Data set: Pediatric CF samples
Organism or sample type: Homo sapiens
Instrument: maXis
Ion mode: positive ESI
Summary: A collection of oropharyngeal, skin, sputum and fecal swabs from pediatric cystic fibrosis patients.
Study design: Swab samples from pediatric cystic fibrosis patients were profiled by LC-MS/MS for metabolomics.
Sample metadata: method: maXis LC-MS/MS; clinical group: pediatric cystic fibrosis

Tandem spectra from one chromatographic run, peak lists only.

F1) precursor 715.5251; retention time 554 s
556.4581 100
233.1766 34
117.0882 32
227.1256 31
175.1325 27
507.3708 25
557.4654 25
701.4970 22
713.5182 21
337.0993 19
508.3816 19
659.4390 19
713.4610 18
115.0778 18
157.1280 17
543.3757 17
275.1928 16
677.4656 15
671.4438 14
538.4500 13
510.3916 13
615.4593 12
529.3647 12
181.1580 12
479.3526 11
293.1631 11
399.2248 11
355.2510 11

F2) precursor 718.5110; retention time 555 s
556.4592 100
716.5086 38
715.4528 21
337.1072 20
557.4568 17
542.4378 16
716.4394 14
277.2137 13
155.0878 13
137.0612 12
313.0207 12
172.0939 12
267.1530 11
227.1261 11
143.0669 11
429.2781 10
635.4688 10
505.3436 10
538.4567 10
291.0470 10
111.0436 10
261.1029 9
547.3492 9
553.2703 9
558.4943 9
233.1880 9
377.2089 9
531.3428 9

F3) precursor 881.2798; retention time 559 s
471.1038 100
473.1003 69
472.1064 21
474.1030 17
475.0967 9
172.1174 4
309.2763 2
476.0961 2

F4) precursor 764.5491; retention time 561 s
584.4821 100
283.2633 57
602.5067 48
585.4845 30
337.0978 26
154.0892 26
190.1053 18
761.4938 15
566.4745 15
762.5427 15
447.3138 14
190.1263 12
365.1353 12
533.3826 12
451.3356 12
317.2158 11
337.1611 11
762.5805 11
89.0619 10
171.1016 10
172.1000 10
469.1790 10
548.4664 10
197.1603 9
186.1164 9
553.4461 9
391.2637 9
454.4113 9

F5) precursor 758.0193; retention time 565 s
758.0137 100
447.2903 48
505.3371 46
563.3701 34
679.4567 31
260.2359 29
389.2501 25
621.4124 24
448.2936 22
737.5091 18
233.1773 17
560.4902 16
755.4205 13
622.4160 12
363.0731 12
756.4361 12
755.5727 11
576.4991 11
292.2196 10
157.1201 10
331.1987 10
739.5184 10
755.4691 10
313.1968 10
564.3761 10
95.0832 9
506.3355 9
429.2777 9

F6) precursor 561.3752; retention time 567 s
561.3760 100
249.1055 30
559.4024 19
559.5176 15
337.0964 12
164.1132 10
305.1371 10
249.2359 10
277.1503 9
403.2035 9
255.2308 8
263.1143 8
294.2110 8
110.0629 8
306.1323 8
243.1729 8
205.1236 8
247.1318 8
525.3586 8
149.0556 7
262.1108 7
145.1062 7
543.3884 7
310.2729 7
493.3618 6
263.2563 6
193.1227 6
249.2830 6

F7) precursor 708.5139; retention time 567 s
365.1337 100
705.4499 69
705.3711 45
706.3884 43
706.4620 40
366.1314 19
706.6399 14
337.1016 12
175.1324 11
706.5157 10
133.0824 10
215.1654 10
233.1735 10
377.3417 9
447.2905 9
377.2494 9
149.0560 9
467.3022 8
327.2003 8
389.2532 8
705.5526 8
193.0789 8
376.2186 8
203.1324 8
325.1953 8
467.8013 8
281.1838 7
210.9618 7

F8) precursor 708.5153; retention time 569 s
365.1324 100
705.4625 34
706.3786 34
705.3819 31
366.1351 23
706.4632 22
117.0923 20
255.1521 14
706.1450 11
175.1377 10
309.2747 10
706.5680 9
191.0163 8
341.1924 8
204.1245 8
236.1217 8
357.2724 8
227.1277 8
261.1315 7
311.2869 7
291.2177 7
369.1426 7
705.5616 7
266.2520 7
526.4303 7
533.3260 7
383.3402 7
221.1441 7

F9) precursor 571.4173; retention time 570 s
571.4168 100
569.4371 15
387.2348 9
217.1059 8
568.4263 8
109.0626 7
247.0931 6
167.0431 6
201.1296 6
337.1006 6
542.3790 6
329.2450 6
328.2904 5
395.2010 5
554.4365 5
539.4134 5
345.0206 5
241.1767 5
250.0611 5
247.9489 5
172.0971 5
233.1152 4
428.4336 4
447.2121 4
415.1716 4
219.1107 4
353.2979 4
207.1341 4

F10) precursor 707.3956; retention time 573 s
707.3947 100
365.1342 20
651.3298 14
705.4978 9
705.4497 6
577.2639 5
366.1392 5
295.0116 5
652.3354 4
595.2777 4
297.0145 2
563.3735 2
227.1764 2
409.7689 2
229.1437 2
377.2477 2
233.1726 2
705.3915 2
193.1201 2
703.4797 2
257.1433 2
311.3022 2
508.3582 2
398.3959 2
267.0266 2
349.1991 2
525.3347 2
315.0244 1

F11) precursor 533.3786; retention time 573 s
533.3813 100
531.3809 27
121.0994 12
413.3065 10
119.0841 10
233.0922 10
109.0823 9
151.0696 9
166.0598 9
195.0642 9
175.1491 8
361.3115 8
85.0639 8
135.1176 7
148.0767 7
193.0790 7
115.0799 7
348.1434 7
403.1927 7
279.1503 6
439.3510 6
255.0878 6
135.0362 5
449.3205 5
251.1263 5
123.0742 5
349.1868 5
419.3032 5

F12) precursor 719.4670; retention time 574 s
719.4661 100
337.1035 25
717.4537 18
423.1993 14
717.5005 14
531.3647 13
293.0620 11
525.2611 10
310.9974 9
255.0071 9
329.0112 8
283.0046 7
405.2948 6
497.2733 6
295.1519 6
236.9977 6
311.0714 6
667.3326 5
367.1371 5
437.2154 5
593.3330 5
533.3623 5
109.1015 5
716.4528 4
338.1062 4
227.1345 4
395.1285 4
451.1875 4

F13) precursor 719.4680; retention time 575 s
719.4706 100
717.4576 14
531.3607 12
337.0980 10
437.2159 8
321.0561 6
293.0634 6
333.0334 6
525.2650 6
211.0890 6
532.3748 5
423.1969 5
227.1251 5
283.2627 5
375.2408 5
175.1354 5
237.0007 5
509.3723 4
338.1024 4
367.0626 4
367.1401 4
264.9968 4
249.0739 4
255.0091 4
311.0797 4
239.0150 3
253.1417 3
310.9971 3

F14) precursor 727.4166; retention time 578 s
727.4103 100
724.3928 26
725.3737 17
671.3477 16
369.0854 13
725.4402 12
724.4800 11
337.0949 11
725.4900 11
203.1410 10
404.1989 9
415.2126 9
295.0135 8
398.3785 8
693.5143 7
325.2411 7
725.5452 7
541.2192 7
333.0440 7
207.1425 7
229.1464 7
525.3597 7
137.1315 7
196.1057 7
386.2239 7
267.0125 7
241.0612 7
293.2528 7

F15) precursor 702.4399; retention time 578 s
295.0070 100
313.0174 95
297.0212 51
315.0292 48
267.0129 35
249.0009 27
369.0783 24
314.0207 18
223.0223 15
371.0926 13
296.0079 12
251.0180 12
425.1447 10
221.0083 9
323.0739 9
427.1539 7
447.2847 7
351.0749 7
268.0129 7
426.1518 6
421.2214 6
316.0396 6
505.3327 6
379.1427 6
513.3447 5
397.1442 5
337.0969 5
333.0343 5

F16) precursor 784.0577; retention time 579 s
175.1315 100
233.1730 66
291.2122 44
505.3279 28
244.1662 28
117.0872 26
215.1627 26
679.4510 25
186.1241 25
349.2625 23
781.5573 22
407.2925 22
425.3046 22
782.5073 22
784.0488 22
273.1924 22
157.1264 21
389.2555 21
159.1362 20
621.4273 20
215.1465 19
506.3376 18
99.0786 17
115.0763 17
447.2962 16
523.3879 16
563.3734 14
782.0868 14

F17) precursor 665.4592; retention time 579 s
665.4601 100
663.4724 47
409.2157 14
365.1292 13
505.3431 12
325.2078 8
107.0799 7
449.3150 7
181.1214 7
371.2069 6
249.1466 6
235.0491 6
168.1146 6
313.2702 6
309.2213 5
317.2050 5
125.0733 5
387.2410 5
311.2876 5
255.1879 5
662.5314 5
488.3447 5
599.4227 5
661.5645 5
507.4021 5
175.0921 5
177.1287 5
267.0978 5

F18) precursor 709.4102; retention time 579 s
709.4108 100
707.3954 28
365.1351 11
653.3497 8
651.3322 4
654.3489 4
579.2717 3
366.1332 3
315.0316 3
577.2524 3
297.0218 2
652.3356 2
597.2912 2
707.4756 2
580.2757 2
635.3364 2
298.0235 2
607.3357 1
372.0955 1
655.3533 1
475.1962 1
505.2734 1
523.2097 1
299.0264 1
225.0371 1
633.3201 1
706.4890 1
149.1348 1

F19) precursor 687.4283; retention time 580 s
297.0222 100
315.0344 81
301.0187 31
295.0043 21
227.1200 18
189.1106 17
483.4055 16
387.2339 14
211.0217 14
223.0157 14
509.3808 13
687.4191 13
255.0144 13
207.0263 12
316.0427 12
481.3902 12
183.0248 11
225.0372 10
267.0854 10
685.5077 10
369.2296 10
371.0977 10
685.4285 10
251.0231 10
407.2045 10
483.3639 10
177.0871 9
347.1739 9

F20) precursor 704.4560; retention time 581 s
297.0226 100
315.0322 97
371.0958 21
316.0371 20
365.1332 19
225.0371 17
298.0307 14
295.0059 13
323.0733 13
337.1020 12
267.0130 12
249.0012 10
427.1528 10
313.0154 10
269.0255 8
701.4344 8
223.0230 8
651.3407 8
369.0802 7
333.0414 6
251.0150 6
702.4468 5
179.0335 5
279.0114 5
379.1350 5
207.0298 4
425.1462 4
366.1419 4

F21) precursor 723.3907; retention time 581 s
723.3909 100
667.3329 19
337.1028 10
721.4099 7
668.3356 5
611.2654 4
721.5073 4
721.4678 3
227.1232 3
549.4260 2
593.2599 2
109.0675 2
157.1218 2
613.2560 2
333.0329 2
424.2104 2
387.2452 1
555.2001 1
375.2410 1
670.3366 1
599.4153 1
519.2542 1
255.0111 1
172.1138 1
413.2946 1
207.1218 1
237.0016 1
425.2037 1

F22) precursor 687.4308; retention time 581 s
315.0355 100
297.0224 78
369.2220 39
269.0296 33
387.2421 30
509.3832 30
227.1251 27
125.0973 26
687.4246 25
267.0115 23
179.0340 21
685.4348 20
251.0197 19
189.1107 18
371.0963 17
651.4854 17
481.3764 15
316.0287 15
225.0380 14
283.0013 14
175.1095 14
370.2262 13
335.2159 13
173.1321 13
298.0268 12
371.2387 12
301.0350 12
347.1819 12

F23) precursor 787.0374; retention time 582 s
787.0370 100
784.5573 52
117.0922 44
389.2480 41
186.1236 36
447.2879 34
244.1635 31
621.4205 29
679.4583 28
784.0602 27
313.1948 27
291.2172 26
175.1348 24
505.3304 23
273.1838 23
413.2600 22
233.1751 22
394.2945 21
737.4966 21
215.1456 21
234.1800 18
331.2150 17
563.3929 15
775.5532 14
622.4186 14
390.2583 13
176.1367 12
393.2875 12

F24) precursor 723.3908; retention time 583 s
723.3926 100
337.1053 85
413.2612 38
667.3323 20
414.2660 9
668.3289 7
721.4139 6
133.0851 6
721.4984 5
593.3214 5
611.2572 4
565.2513 4
293.0595 4
526.2700 4
143.0825 3
369.1712 3
505.3345 3
621.3252 3
163.0712 3
621.1812 3
153.0920 3
337.2026 3
251.1295 3
599.4220 3
235.1554 3
173.1315 3
404.3162 3
170.1207 3

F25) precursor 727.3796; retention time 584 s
337.1034 100
338.1073 15
724.3944 14
723.3914 8
413.2689 6
725.4083 4
725.5099 4
723.4399 3
339.1121 3
725.5842 3
247.1710 3
667.3347 2
337.1876 2
351.1085 2

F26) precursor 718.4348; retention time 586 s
423.2000 100
323.1462 45
497.2728 41
367.1385 22
283.2620 21
295.1523 20
239.0895 19
293.0628 18
424.2072 14
716.4957 13
349.1239 13
715.4673 11
425.2101 10
227.1282 10
715.5278 10
325.1951 10
267.1040 10
309.2791 9
171.1439 9
398.2317 8
498.2800 8
423.1523 8
149.0599 8
395.1986 8
283.0058 8
368.1393 8
255.0101 7
477.3566 7

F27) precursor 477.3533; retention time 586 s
477.3520 100
95.0851 5
193.0887 4
105.0688 4
149.1301 3
133.1013 3
125.0845 3
168.0895 2
124.1211 2
81.0727 2
163.1448 2
235.0570 2
355.2863 2
121.1005 2
123.0805 2
136.1157 2
475.3379 2
157.0907 2
193.2054 2
170.1026 2
173.1258 2
91.0493 2
209.1084 2
204.1531 2
259.2050 2
216.1823 2
279.3472 2
107.0826 2

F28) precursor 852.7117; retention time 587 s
283.2630 100
852.7174 44
293.2133 20
195.1453 12
227.1292 12
849.5815 11
284.2691 11
850.6634 10
503.3988 9
537.3412 9
489.3557 9
507.3637 9
297.2522 9
183.2067 8
715.4227 8
455.3371 8
483.3850 8
711.4760 8
363.2253 8
565.4103 7
807.9977 7
129.0656 7
415.3554 7
849.7031 7
289.2538 7
177.1191 7
437.3309 7
139.0568 7

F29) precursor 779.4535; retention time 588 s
779.4515 100
777.5623 25
157.1206 18
233.1725 17
777.4458 13
337.1059 11
503.3261 10
447.2929 9
365.1341 9
775.5555 9
117.0919 8
115.0746 8
175.1326 8
327.1990 7
271.1917 7
389.2455 6
367.0654 6
291.2189 6
137.0943 6
775.5195 6
408.2997 6
277.1106 6
705.3840 5
505.3247 5
481.3577 5
413.2183 5
483.3842 5
251.1828 5

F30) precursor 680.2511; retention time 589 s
365.1343 100
337.1030 48
366.1373 23
677.4689 7
338.1080 6
367.1411 3
678.5070 3
677.4156 3
255.2294 2
397.3836 2
349.2433 2

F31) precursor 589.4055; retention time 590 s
589.4039 100
307.1855 26
333.1679 16
587.4251 11
586.4750 10
295.2259 9
111.0819 9
278.2235 8
133.0993 7
236.1083 6
335.2089 6
189.1065 6
310.3114 6
249.2188 6
261.1506 6
277.2060 6
137.0589 5
587.4784 5
181.1585 5
190.0516 5
125.0914 5
333.2418 5
431.3201 5
446.3344 5
121.1053 5
385.3467 5
587.3749 4
235.1305 4

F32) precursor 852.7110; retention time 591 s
283.2603 100
284.2652 42
852.6995 30
849.6725 11
309.2473 11
173.1157 11
325.2031 10
507.3995 10
437.3207 10
255.2286 9
177.1132 9
315.2830 8
850.6840 8
93.0669 7
534.3940 7
850.6289 7
141.1664 7
227.1266 7
348.2681 7
163.1403 6
124.0925 6
471.0422 6
423.2665 6
311.2670 6
258.1191 6
447.2909 6
314.2648 6
261.2211 6

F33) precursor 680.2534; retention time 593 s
365.1346 100
337.1025 45
366.1382 26
338.1060 5
677.4821 3
678.4841 3
207.1382 3
243.0966 3
161.1298 2
678.3965 2
367.1404 2

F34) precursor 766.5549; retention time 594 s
365.1328 100
764.6564 48
283.2596 36
763.4460 28
203.1279 23
366.1423 18
764.5428 18
367.1355 18
337.1043 17
763.5005 17
764.4920 15
159.1364 15
284.2643 15
309.2737 15
679.4837 15
313.7230 14
167.1076 14
338.1052 14
367.2609 14
227.1213 12
325.1989 11
157.1222 11
763.7267 11
395.2571 10
764.4545 10
407.3068 10
285.2028 9
310.2469 9

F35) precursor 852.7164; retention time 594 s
283.2628 100
284.2675 39
852.7095 21
849.6971 20
183.2072 13
271.2622 11
755.4330 10
293.1412 8
327.2769 8
173.1158 8
399.2285 8
699.4471 8
163.1426 8
283.9748 8
850.6189 7
850.6646 7
209.1592 7
565.4319 7
217.1992 7
535.3774 7
849.6082 7
507.4091 7
415.1603 7
396.2070 7
538.3318 7
229.1443 6
255.2307 6
309.1959 6

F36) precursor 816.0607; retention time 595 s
816.0630 100
813.5817 49
447.2891 43
505.3345 40
737.4983 34
117.0922 30
814.0837 29
233.1738 26
186.1249 24
302.2059 23
291.2155 23
215.1490 20
244.1620 19
621.4153 19
389.2528 19
813.0732 19
679.4580 19
273.1838 17
563.3802 17
331.2035 16
157.1243 15
313.2002 15
175.1350 15
409.0726 13
812.6091 12
115.0747 12
99.0803 12
564.3752 11

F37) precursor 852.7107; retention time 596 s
283.2620 100
507.3935 24
852.7136 19
284.2648 13
365.1386 11
849.6882 11
850.6922 10
533.3810 8
227.1303 7
534.3850 7
535.3882 6
295.2167 6
285.2745 6
849.6058 6
511.3655 5
337.0959 5
99.0819 5
127.1520 5
850.5680 5
850.6182 5
508.4002 5
223.1310 5
541.3820 4
632.5656 4
225.1474 4
147.1182 4
565.4318 4
543.3688 4

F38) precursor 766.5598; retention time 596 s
365.1328 100
764.6606 75
283.2603 50
337.1060 44
763.4536 30
319.2143 30
764.4689 29
117.0900 26
764.5358 26
175.1336 24
227.1673 23
366.1361 22
766.5688 18
315.2828 17
763.5013 16
87.0468 15
423.3203 15
429.2936 14
159.1349 14
231.1539 14
460.3453 13
296.1924 12
521.3438 11
553.3497 11
226.9474 11
267.2405 11
331.1928 11
721.1918 11

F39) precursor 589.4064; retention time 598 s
589.4025 100
249.1119 20
333.1661 19
307.1826 13
587.4005 8
209.1502 8
331.2075 8
163.1104 8
125.0944 8
334.1711 6
133.0845 6
587.5466 6
461.3661 6
341.3065 6
262.1406 5
568.4576 5
151.1145 5
237.1308 5
96.0923 5
305.2654 5
328.2023 5
337.0981 5
167.0679 5
393.2188 5
152.1141 5
331.1515 4
505.3489 4
121.0997 4

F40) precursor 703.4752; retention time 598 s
365.1330 100
703.4802 70
355.0683 59
701.4584 37
359.0291 32
311.2923 31
701.5129 28
356.0743 21
312.2952 18
429.0931 17
299.0573 16
249.1081 15
223.0662 12
494.3965 12
243.2148 11
303.0204 11
360.0357 11
108.0873 11
477.3646 11
700.4787 11
227.1188 11
313.2812 10
265.1806 10
534.3851 10
231.1731 9
492.3748 9
317.1725 9
357.0717 9

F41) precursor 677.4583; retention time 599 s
365.1349 100
337.1031 48
677.4552 23
366.1391 15
338.1054 7
489.3524 6
675.4584 5
675.5128 4
674.5134 3
243.0982 3
365.1923 2
419.2325 2
173.1194 2
121.1020 2
467.3660 2
265.1043 2

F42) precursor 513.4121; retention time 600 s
513.4073 100
167.1069 10
119.0864 10
123.1157 9
511.3945 7
109.0803 6
133.1057 6
261.1180 6
209.1166 6
107.0872 6
193.1254 6
199.2385 6
95.0844 5
158.1037 5
157.1204 5
377.3028 4
277.2110 4
483.3766 4
95.0452 4
99.0475 4
259.1587 4
385.1452 4
395.3919 4
475.3508 4
394.1963 4
179.1078 4
179.1461 4
147.1148 4

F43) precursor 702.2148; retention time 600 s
355.0700 100
421.2171 52
223.0602 49
300.0552 48
365.1371 42
445.1158 41
515.3689 41
699.4810 40
359.0271 36
667.4725 36
417.2259 34
493.3956 32
401.2188 32
109.1027 30
700.4443 29
311.2890 28
337.1007 28
430.0901 27
285.0104 27
356.0741 25
540.4565 25
496.3390 24
299.0586 22
342.0150 22
419.2224 21
429.0806 21
145.0935 20
195.0645 20

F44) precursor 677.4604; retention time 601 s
365.1347 100
337.1046 56
677.4603 38
366.1379 15
227.1221 6
675.4673 5
421.2165 5
674.4687 5
675.5161 4
505.3540 3
261.1079 3
283.2694 3
367.1509 3
338.1020 3
639.4916 3
149.0985 3
365.1925 3
199.1478 2
489.3522 2
503.3739 2
123.0431 2
493.3971 2
113.0657 2
272.1746 2

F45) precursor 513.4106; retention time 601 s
513.4119 100
193.1208 18
105.0682 18
109.1016 18
163.1114 13
233.1115 13
511.3896 12
159.1167 11
109.0681 11
131.0807 10
79.0520 10
133.1046 9
176.0798 9
135.1186 9
100.1139 9
185.0350 9
107.0882 8
175.1133 8
307.1646 8
181.1528 7
267.2263 7
267.2679 7
117.1032 7
264.1764 7
337.0996 7
377.3051 6
445.2293 6
142.0744 6

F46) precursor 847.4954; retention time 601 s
533.3792 100
534.3846 30
283.2616 7
365.1436 7
535.3333 7
337.1033 7
535.3930 6
815.5584 6
844.6067 6
227.1255 6
259.2000 5
845.6334 5
408.2034 5
843.6195 5
816.0632 5
844.5351 5
465.3527 4
531.3597 4
175.1418 4
492.3734 4
688.5953 4
577.3404 4
678.4500 4
433.2523 4
325.1305 4
505.4019 4
504.3795 4
505.3778 3

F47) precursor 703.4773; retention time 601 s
703.4752 100
365.1355 54
701.4998 25
701.4570 24
311.2900 17
355.0689 14
227.1328 13
223.0631 13
510.3872 11
299.0603 11
421.2174 10
516.3765 10
701.5468 10
531.3806 9
700.5356 9
494.3922 9
337.1068 9
163.0776 9
419.2482 8
359.0169 8
117.0921 8
163.1109 8
275.1665 7
409.2631 7
233.1077 7
699.4779 7
515.3668 7
217.1297 6

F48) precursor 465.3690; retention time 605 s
465.3660 100
463.3377 7
216.1755 7
121.0638 6
105.0674 6
159.1197 6
138.0959 6
180.9846 6
269.2411 6
186.8839 5
191.1617 5
175.0157 5
230.2263 5
403.2098 5
262.2356 5
463.2973 5
151.0636 4
165.0917 4
338.1723 4
321.1706 4

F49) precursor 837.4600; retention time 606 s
837.4606 100
309.2774 30
175.1305 16
835.4853 12
834.7031 11
311.2880 9
835.6993 8
310.2814 8
292.2200 5
437.2179 5
781.3932 5
117.0899 4
277.2158 4
227.1323 4
833.6140 4
491.3736 4
782.4020 4
337.1029 4
278.1439 3
127.1490 3
833.5251 3
505.3250 3
253.1862 3
833.4731 3
175.1040 3
539.7933 3
233.1757 3
621.4187 3

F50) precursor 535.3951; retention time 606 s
535.3964 100
533.3814 64
532.3809 7
128.0623 6
251.1286 6
201.1325 6
90.9736 6
161.1241 5
262.2500 5
298.3417 5
287.1575 4
518.3789 4
533.4909 4
177.0928 4
213.1711 4
365.1337 4
133.0869 4
148.1212 4
367.2271 4
250.1120 4
467.3810 4
421.2443 3
262.1602 3
175.1106 3
283.1763 3

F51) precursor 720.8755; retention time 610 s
233.1741 100
175.1319 93
157.1211 53
283.2606 53
117.0923 51
505.3327 47
563.3735 42
679.4536 41
717.4910 40
447.2884 38
291.2171 33
186.1219 32
621.4193 31
284.2642 26
115.0760 21
718.5027 18
622.4160 17
389.2478 17
262.1948 16
331.2084 16
380.2451 14
273.1962 14
137.1080 14
215.1559 14
463.8143 13
525.3509 13
308.2466 13
407.2961 13
